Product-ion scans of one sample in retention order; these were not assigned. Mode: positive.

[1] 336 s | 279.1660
276.1129:49 257.1952:25 235.1111:79 231.0839:45 222.0957:21 221.0921:139 220.0880:999 219.0803:109 205.1008:113 204.0936:92 203.0853:269 202.0774:228 195.1493:25 193.0957:128 192.0931:847 191.0856:464 190.0776:56 178.0786:33 177.0657:22 163.0496:28 155.0591:30 142.0406:30 131.0851:26 129.1013:146 129.0700:36 121.0996:20 121.0832:33 120.0801:434 115.0534:96 105.0692:26 105.0340:40 103.0525:77

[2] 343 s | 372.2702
370.2870:307 369.9531:999 368.2663:22 364.2811:65 363.9481:277 361.2798:20 360.9462:30 358.2726:26 357.9411:42 312.2274:22 310.2727:38 295.2261:66 294.8927:95 292.2642:23 257.1970:70 142.0856:24 130.1044:25 129.1017:244 116.0699:35 109.1000:50 97.1006:25 95.0846:61

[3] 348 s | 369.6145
366.2834:107 365.9508:132 365.2812:40 363.9479:39 360.2737:54 359.9445:39 359.2657:177 355.2697:35 336.2501:33 335.7460:59 312.2278:112 286.2115:29 271.1848:34 270.1815:144 261.1981:67 260.1966:447 257.1966:41 257.0576:29 242.1843:87 225.1605:55 214.1632:39 213.1599:300 199.1451:56 186.1661:34 185.1646:168 172.1158:62 171.1485:59 171.1126:711 147.1122:277 144.1215:83 143.1172:999 142.0860:55 130.0855:106 129.1015:244 116.0688:47 114.0908:78

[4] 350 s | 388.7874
388.7919:45 365.2804:31 364.9459:36 341.2614:34 340.2589:186 334.2532:22 333.7532:111 333.2517:250 327.2465:114 326.2434:581 312.2273:22 309.1780:49 282.7149:48 277.7120:29 277.2109:124 276.7094:361 275.1385:36 256.1736:26 255.1699:162 227.1752:165 226.1734:30 225.1706:239 220.1674:307 214.1629:27 213.1594:264 197.1355:22 196.1329:169 188.1431:29 185.1649:167 150.1291:31 143.0888:59 142.0856:999 115.0929:30 114.0904:416 112.0860:311 95.0593:32

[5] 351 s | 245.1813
243.2775:79 243.1833:122 205.1362:85 202.0765:81 195.1459:221 191.1191:163 185.0665:77 180.1514:81 154.0736:186 153.0659:149 153.0443:79 152.1502:83 147.1108:139 139.1029:101 139.0857:327 133.0965:120 130.1030:151 130.0852:502 130.0619:77 129.1011:999 123.1158:89 121.1005:79 120.0796:712 119.0840:91 115.0880:352 112.0738:285 111.9844:110 110.0580:89 109.0996:116 103.0547:91 102.1082:101 101.1059:132 98.0770:83 98.0592:391 97.0744:87 95.0840:288

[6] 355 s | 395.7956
395.7983:93 354.2744:163 341.2624:124 340.7603:184 340.2592:981 327.2474:117 326.2433:546 289.7225:80 284.2189:240 283.7178:628 269.1866:123 255.1700:121 241.1912:84 228.1797:42 227.1755:511 226.1744:61 225.1706:405 220.1675:312 213.1595:366 210.1485:165 199.1804:89 196.1326:195 185.1647:263 157.1047:46 156.1016:449 150.1287:46 143.0884:82 142.0856:999 129.1024:53 128.1063:258 115.0923:38 114.0903:621 112.0861:624 101.1143:67 100.1111:939 95.0593:83

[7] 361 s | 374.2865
374.2899:957 371.2917:108 370.9584:624 370.2890:999 369.9525:39 368.9535:47 368.2864:121 365.2850:40 364.9537:198 364.2855:246 360.2738:27 359.2791:35 358.9444:51 354.2693:24 295.2272:74 294.8923:109 289.2169:34 258.2007:23 257.1965:106 130.1052:43 129.1016:380 116.0696:31 115.0854:27 109.0999:27 101.1064:25 97.0997:40 95.0844:33

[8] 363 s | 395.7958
385.7941:46 385.2920:109 378.2842:42 370.9574:75 370.2896:265 369.9521:71 364.2859:59 357.2965:53 354.2746:84 341.2614:47 340.7610:91 340.2593:421 327.2468:133 326.2437:674 283.7174:89 277.2103:89 276.7096:283 269.1854:66 255.1703:130 244.2128:41 239.1864:168 227.1754:210 225.1712:56 220.1676:232 213.1595:272 210.1492:78 196.1330:145 185.1646:185 156.1015:64 143.0887:69 142.0856:999 129.1016:119 114.0904:536 112.0859:330 100.1109:170 95.0593:45

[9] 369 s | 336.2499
336.2504:134 334.2628:58 333.9292:142 332.9211:71 332.2546:48 331.9207:42 330.2496:29 328.2547:135 327.9196:126 327.2472:41 326.2434:32 322.2417:52 321.9169:97 321.7370:55 313.2320:25 312.2277:98 286.2133:32 261.1992:78 260.1961:577 257.1963:54 242.1862:78 214.1625:47 213.1594:411 200.1467:47 199.1438:541 186.1673:29 185.1646:346 172.1520:137 171.1493:999 147.1122:428 144.0439:59 143.1525:26 130.1033:29 130.0856:122 130.0651:33 129.1019:348

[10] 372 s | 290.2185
284.2202:80 276.2099:74 275.2079:206 270.2054:63 266.7046:68 266.2024:246 265.8670:31 258.1933:43 257.1966:273 254.2112:36 240.1707:60 222.1593:36 147.1128:181 144.0441:47 130.1046:61 130.0858:129 129.1015:999 123.1164:46 121.1003:31 119.0845:34 109.0999:117 107.0844:43 105.0687:40 101.1060:101 97.1004:40 95.0843:137

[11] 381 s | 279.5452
275.2078:37 263.1078:38 257.1971:169 243.1823:56 236.1164:27 235.1115:189 231.0808:41 226.1555:36 221.0916:151 220.0884:999 205.1313:28 205.1010:217 204.0917:28 203.0852:77 193.0978:32 192.0931:114 147.1140:31 135.1158:34 130.1040:44 130.0852:29 129.1014:630 126.0902:37 123.1165:31 121.1005:32 115.0854:166 109.1009:40 107.0835:29 101.1069:31 97.0994:38 97.0643:32 95.0843:133

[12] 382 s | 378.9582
378.9622:999 377.2793:26 376.7797:43 376.2876:22 375.9654:15 375.2961:117 374.9614:91 374.2900:13 373.9573:20 373.2903:78 372.9591:143 369.2874:21 368.9561:25 367.2846:21 365.2823:13 364.9460:26 354.2718:20 338.3061:17 303.0998:21 295.2276:22 294.8930:56 289.2159:13 279.1712:26 257.1971:51 240.1717:14 214.1610:14 213.1603:59 185.1651:59 166.0853:18 130.1056:22 129.1017:175 121.0999:15 109.0996:19 95.0844:43

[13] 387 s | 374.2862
374.2901:999 371.2793:15 370.9584:58 370.2876:87 369.7720:98 369.2892:68 368.9562:99 368.2865:154 364.9552:16 364.2853:22 363.2821:14 361.2593:14 360.2741:27 355.9381:15 354.2701:20 338.3053:23 294.8915:19 290.2205:65 258.1985:14 257.1967:72 243.1808:18 129.1016:182 115.0859:65 109.0999:17 95.0843:40

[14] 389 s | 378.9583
378.9616:999 376.7797:83 376.2964:46 375.9649:85 375.2949:749 374.9603:879 374.2880:95 373.9543:109 373.2928:97 372.9561:114 371.7929:82 371.2874:155 370.2815:43 369.9555:41 369.2895:237 368.9544:144 363.2847:70 362.7861:55 362.2882:69 303.0988:45 295.2274:55 294.8923:75 290.8880:44 263.1391:42 257.1981:101 129.1017:358 115.0857:67 109.1002:42 97.1008:43 95.0853:46

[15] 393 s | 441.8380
441.8414:536 433.3370:42 432.8365:70 340.2626:20 326.2440:999 324.2910:21 275.2074:24 257.1965:40 245.1861:62 235.1805:159 213.1604:183 201.1239:40 185.1643:100 173.1278:45 147.1129:25 129.1016:138 116.0701:21

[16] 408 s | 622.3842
622.3914:215 578.3906:22 492.8185:24 492.3165:32 410.2653:26 388.2553:44 366.2750:48 312.1922:71 311.1967:29 267.2072:63 261.1602:26 239.2117:48 233.1646:72 214.1267:104 213.1233:999 120.0804:48 116.0704:42

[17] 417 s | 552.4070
552.4128:138 548.4185:127 492.3220:129 442.8442:141 442.3419:318 441.8383:189 439.3294:125 428.3175:145 427.3165:164 405.9686:120 326.2431:175 314.2295:120 313.2299:240 312.2905:138 300.1928:134 257.1979:148 255.1685:115 243.1837:194 242.7576:136 220.0849:143 214.1625:136 213.1592:152 213.1252:152 212.1780:168 197.0615:129 196.1321:309 185.1673:150 184.0756:152 147.1118:178 144.0461:120 130.1065:175 130.0645:122 129.1012:999 125.0712:120 116.0687:418 107.0847:113

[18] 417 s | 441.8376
441.8414:999 439.3243:13 434.3412:17 433.8399:46 433.3343:59 432.8360:129 424.3266:11 403.3006:10 389.2877:20 371.2776:20 338.3055:55 326.3071:10 315.7359:33 276.2118:22 275.2079:184 259.1948:15 258.1997:11 258.1808:17 257.1971:55 245.1858:29 244.1845:16 243.1815:152 242.1877:11 226.1531:18 208.1440:10 201.1223:27 196.1325:10 173.1279:21 147.1119:77 130.1045:19 130.0854:37 129.1014:291 115.0875:11 109.0993:14 101.1061:23 95.0836:10

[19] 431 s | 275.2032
220.0893:62 213.1605:73 212.1743:51 205.1346:53 199.1440:70 197.1300:187 189.0669:53 186.1658:72 185.1647:143 182.1143:53 172.1531:79 171.1476:275 166.9938:91 160.0630:88 160.0214:119 159.0559:67 157.1032:53 150.9997:51 144.0437:61 143.1223:70 142.0863:73 136.9730:43 132.0697:48 129.1021:480 122.0974:73 121.1007:63 115.0914:78 114.0907:905 111.9839:48 107.0072:65 106.0718:98 105.0685:999 103.0533:109 100.0753:47 96.0794:52 95.0839:65

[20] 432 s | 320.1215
320.1256:218 288.0998:102 275.2085:318 260.1961:118 258.1841:220 257.1976:97 232.0869:105 223.1448:131 195.1488:211 193.1331:104 191.1186:123 185.1642:180 180.9846:95 162.9736:235 151.0860:200 151.0081:99 147.1127:202 147.0651:135 144.0440:365 139.0865:156 134.9763:173 131.0850:223 130.0845:273 130.0644:475 129.1018:999 129.0686:99 128.0705:111 120.0802:121 115.0862:200 115.0532:109 114.0892:154 112.0759:105 109.0992:133 105.0688:197 103.0539:93 95.0854:200

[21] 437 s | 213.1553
211.1419:136 211.0871:844 194.0807:155 193.0764:837 192.0678:85 184.1538:28 183.1515:51 178.0940:31 170.9146:29 170.0799:152 169.0764:999 168.1366:29 168.0675:244 167.1524:30 167.0598:257 166.0645:41 155.1529:34 155.0768:29 154.0748:146 153.0654:98 151.0428:31 142.0657:69 141.0510:37 140.9653:27 140.0481:179 139.0523:77 138.1270:53 128.0617:28 116.0053:33 115.0533:479 114.0907:194 108.0624:30 99.0620:55 98.0587:196 97.0492:45 95.0840:62

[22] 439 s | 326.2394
326.2428:109 301.2122:30 291.8631:24 214.1631:37 213.1594:373 196.1315:35 187.1714:23 186.1673:123 185.1644:999 166.0853:42 154.1585:39 152.9613:20 152.9459:57 147.1101:28 144.0795:28 144.0434:38 134.9777:29 130.0866:72 130.0647:30 129.1016:129 128.0693:97 124.0750:23 123.0053:21 120.0789:40 118.0375:20 116.9669:25 116.1049:23 115.0915:59 114.0905:366 113.1060:26 107.0844:23 103.0541:21 100.0747:379

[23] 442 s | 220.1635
202.0978:88 202.0792:119 193.0894:116 192.0900:558 191.0867:999 190.0761:200 189.0689:123 182.1179:133 179.0853:91 178.0749:88 170.0985:102 166.0779:77 165.0700:610 165.0524:158 162.9760:88 151.0752:123 151.0236:81 146.0612:231 143.0591:84 139.0294:88 139.0008:126 135.0550:105 134.9800:81 133.0286:91 130.0259:137 124.0777:88 123.0922:98 121.0772:91 118.0398:175 115.0533:217 115.0116:98 105.0683:102 105.0336:189 103.9418:88 98.0590:88 96.9350:98

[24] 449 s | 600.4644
600.4685:999 583.4445:23 582.4608:15 473.3768:33 472.3738:87 413.1815:14 388.2928:32 308.1034:28 298.2724:61 280.2612:15 276.2094:78 275.2083:663 259.1837:29 258.1805:129 257.1967:30 230.1864:29 213.1787:15 213.1620:13 213.1236:14 212.1760:95 195.1505:50 148.1154:15 147.1122:170 130.0862:50 129.1015:142 116.0687:15 102.0903:14 101.1061:36

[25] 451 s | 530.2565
528.2436:228 510.3919:177 505.8671:160 494.8446:185 494.7956:164 479.5567:148 471.6538:173 461.2206:160 440.7361:173 437.6725:156 435.3192:156 427.3173:164 377.2402:152 370.2904:181 359.1143:152 352.2263:148 348.0401:160 331.1942:164 312.2935:282 306.1323:190 275.2049:223 270.1487:181 225.1236:177 220.0436:198 213.1210:160 211.1388:173 197.1234:152 185.1628:177 174.0530:232 147.1115:472 144.0701:152 144.0442:278 130.0643:207 129.1016:999 116.0697:194 105.0671:299

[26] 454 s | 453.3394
453.3432:259 439.3286:30 341.2616:125 340.2894:50 340.2593:624 326.2392:24 282.2424:60 255.1751:29 242.1838:23 241.1889:30 228.1776:27 227.1751:212 221.0947:24 213.1603:134 211.1532:43 210.1494:333 199.1809:166 197.1355:56 196.1334:492 185.1637:142 166.0866:24 161.1336:24 156.1019:34 147.1127:200 142.0857:105 131.0886:25 130.1049:27 130.0860:104 129.1018:228 128.1064:33 115.0851:40 114.0897:113 101.1131:86 101.0013:24 100.1109:999 95.0838:27

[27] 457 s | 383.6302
381.9094:105 381.2409:141 379.2864:152 378.7867:511 378.2842:999 377.9645:450 377.2462:85 371.9532:100 370.2785:101 369.9519:135 369.7701:309 366.3358:122 363.9463:87 349.2261:122 341.7401:85 326.9853:115 309.0641:94 308.9769:166 304.1001:189 303.1380:102 303.0999:393 290.8915:98 290.2203:223 257.1969:141 230.9616:101 214.9896:132 178.9436:127 136.9744:122 129.1015:544 115.0844:227 109.0995:185 105.0697:93 95.0850:166

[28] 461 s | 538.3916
535.9632:187 533.3290:216 514.8561:403 492.7392:210 475.2070:233 475.1255:227 454.3368:233 405.1936:187 386.2537:216 370.7104:199 370.2644:216 370.1991:193 326.1996:295 306.2594:221 303.9016:182 282.1692:221 273.1595:233 271.1667:290 267.1712:221 263.1092:182 245.1860:204 227.1354:227 213.1565:284 206.9498:182 196.1314:358 185.1620:216 175.0369:250 174.0550:363 164.0545:199 162.0303:284 150.0568:193 144.0465:199 131.0625:233 129.1014:999 111.0891:227 109.1006:267

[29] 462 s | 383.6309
379.9678:123 379.2874:116 378.7856:572 378.2852:999 377.9628:490 371.2746:96 370.2733:168 369.7715:348 369.2788:144 365.2800:145 326.9858:101 326.2417:115 312.2267:141 310.2735:124 308.9756:284 303.0990:436 290.2211:203 257.1967:201 248.9719:143 243.1782:115 230.9621:192 214.9865:258 213.1613:121 196.1330:120 175.0343:117 147.1128:101 130.0855:119 129.1012:768 115.0857:204

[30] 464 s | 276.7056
274.1444:28 235.1122:160 231.0819:26 221.0932:31 220.0885:999 213.1589:38 212.1757:22 205.1005:141 204.0926:46 203.0852:111 197.1290:67 193.1007:24 192.0931:461 191.0849:93 190.0809:25 160.0739:21 159.0668:21 144.0823:32 142.0399:33 129.1010:177 115.0879:43 115.0551:26 105.0324:21 101.1061:33 97.9908:29 95.0840:33

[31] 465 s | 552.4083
552.4134:86 439.3306:118 426.2568:79 382.2684:74 326.2435:335 313.1754:792 292.1088:46 285.2216:51 285.1814:999 269.1857:571 269.1512:182 267.1690:99 245.1854:789 243.1790:47 241.1903:629 241.1551:241 239.1762:131 225.1593:122 214.1091:55 213.1593:134 213.1231:43 197.1643:193 197.1332:48 196.1328:479 195.1473:71 186.1120:500 185.1646:130 169.1330:77 155.1177:285 142.1220:299 142.0862:128 140.1068:141 132.1031:70 129.1004:135 114.0884:57 112.1093:145

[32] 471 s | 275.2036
258.1680:83 222.1589:149 220.0889:78 213.1596:320 208.1466:97 198.1304:115 197.1298:113 196.1328:252 195.1487:134 191.1140:102 186.1694:113 185.1652:779 183.1173:125 182.1188:135 181.1061:68 169.1459:98 168.9242:73 154.1216:178 150.1293:999 150.0309:86 143.0905:75 142.0831:66 131.1158:129 130.0836:91 129.1015:643 128.1047:66 123.0035:108 115.0929:95 114.0904:980 112.0747:110 111.0900:86 107.0840:86 105.0676:107 102.0375:75 100.1111:134 100.0749:291

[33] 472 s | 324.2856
295.1871:35 294.1566:34 245.1301:38 239.0813:39 214.1647:102 213.1589:236 205.1321:35 196.1323:99 190.1248:41 186.1688:153 185.1641:999 175.0318:34 154.1573:41 154.0708:57 152.9467:106 149.1320:39 146.0597:49 144.0420:34 143.0556:37 141.1014:43 134.9772:93 132.9634:49 131.0003:64 130.0628:37 129.1001:83 128.0702:42 121.1019:33 118.9823:62 116.1061:45 114.0909:472 105.0678:35 100.0744:513 98.0932:37 97.0796:35 96.0795:40 95.0835:43

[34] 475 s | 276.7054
263.1056:57 259.1837:48 258.1801:149 241.1535:31 235.1122:210 231.0789:33 221.0936:35 220.1675:98 220.0883:999 219.0814:40 214.1622:33 213.1593:414 205.1021:194 204.0927:61 203.0856:170 202.0774:49 197.1310:33 196.1327:281 193.1009:26 192.0930:381 191.0843:109 186.1683:50 185.1645:407 182.1187:144 164.1274:36 150.1289:736 147.1133:58 142.0858:48 139.0877:32 131.1169:29 130.0856:72 129.1018:195 115.0855:36 114.0905:461 101.1058:26 100.0740:64

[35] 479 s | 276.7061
263.1082:63 258.1826:21 235.1111:194 231.0831:21 221.0932:53 220.0883:999 219.0797:25 213.1593:80 205.1014:137 204.0930:44 203.0854:108 202.0772:27 197.1295:35 196.1329:34 193.1016:28 192.0932:275 191.0859:53 190.0769:33 185.1646:193 182.1168:21 154.1225:23 150.1293:262 147.1128:31 142.0865:24 142.0418:68 129.1009:50 114.0904:106 105.0328:35

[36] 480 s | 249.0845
237.0623:131 211.1424:135 206.0000:121 192.0121:233 185.2107:140 178.0795:215 173.9987:345 173.0394:154 166.0784:448 165.0701:196 160.1149:252 159.0922:145 157.0108:126 155.0587:177 154.0730:271 153.8935:261 151.0410:229 142.0004:131 137.0704:126 134.9923:117 134.9767:420 132.0103:159 131.0473:205 128.1065:247 126.0111:140 125.0701:177 121.0631:121 120.0793:999 116.9741:140 110.0900:131 107.0843:126 105.0695:149 103.0533:532 100.0247:131 98.0596:476 95.0851:322

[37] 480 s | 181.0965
179.0909:65 178.0778:238 167.0792:190 166.0760:342 165.0698:999 163.9867:61 163.0804:72 153.0663:74 151.0391:51 150.0262:114 149.0221:234 142.0626:93 141.0702:72 135.0899:124 134.0446:101 130.9999:70 130.0254:59 127.9732:65 123.0310:55 122.0324:70 121.0398:63 121.0270:122 116.9713:110 116.0551:59 115.0738:65 115.0524:175 113.9643:51 105.0448:107 105.0324:215 104.0581:150 103.0531:799 101.9966:61 101.0017:264 98.9737:55 97.9687:101 95.0484:76

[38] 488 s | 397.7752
388.6836:119 384.2014:58 377.2126:54 375.6807:96 349.1207:67 341.6520:212 341.1523:350 340.6566:62 340.2575:79 332.6512:73 327.1539:77 321.1094:245 318.1477:127 305.1404:55 302.6848:53 297.1412:58 294.0787:65 284.1133:123 275.1093:142 185.1619:87 183.0909:58 181.0784:51 181.0264:154 170.0598:86 159.0910:50 150.1294:53 144.0429:81 131.0674:73 130.0870:53 130.0640:999 129.1030:110 128.1054:68 114.0917:64 100.1121:156 97.9907:64 97.0990:48

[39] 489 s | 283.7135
235.1129:52 231.0795:27 228.2312:87 222.0945:27 221.0911:226 220.0880:921 219.0782:57 206.1049:41 205.1017:99 204.0926:116 203.0849:290 202.0772:232 193.0954:150 192.0929:999 191.0858:522 190.0772:47 189.0706:26 178.0763:29 165.0703:34 157.1370:45 155.0594:61 143.0497:31 142.0417:62 129.1018:118 127.0530:31 120.0798:26 115.0859:39 115.0525:81 114.0903:91 109.0987:31 105.0323:48 103.0520:30 101.1079:37 100.1108:266 100.0747:37 95.0841:42

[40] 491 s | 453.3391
453.3432:301 434.8220:25 398.1926:25 341.2627:92 340.2595:667 326.2453:28 313.1687:21 257.1955:43 241.1953:30 228.1761:24 227.1745:190 214.1652:24 213.1593:141 211.1516:51 210.1489:444 209.1657:20 199.1820:111 197.1353:65 196.1330:349 196.1065:21 185.1646:225 181.1081:20 177.1003:28 175.0303:27 144.0429:27 142.0872:23 130.0638:24 129.1014:89 128.1076:23 115.0867:24 114.0903:75 101.1136:68 100.1108:999

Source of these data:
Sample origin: Photorhabdus or Xenorhabdus
Instrument: impact
Preparation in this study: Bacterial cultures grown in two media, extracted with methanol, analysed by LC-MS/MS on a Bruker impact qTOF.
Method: Bruker impact qTOF LC-MS/MS
Extract: methanol
Material: bacterial culture extract
Project: PhotoXeno Thai screen
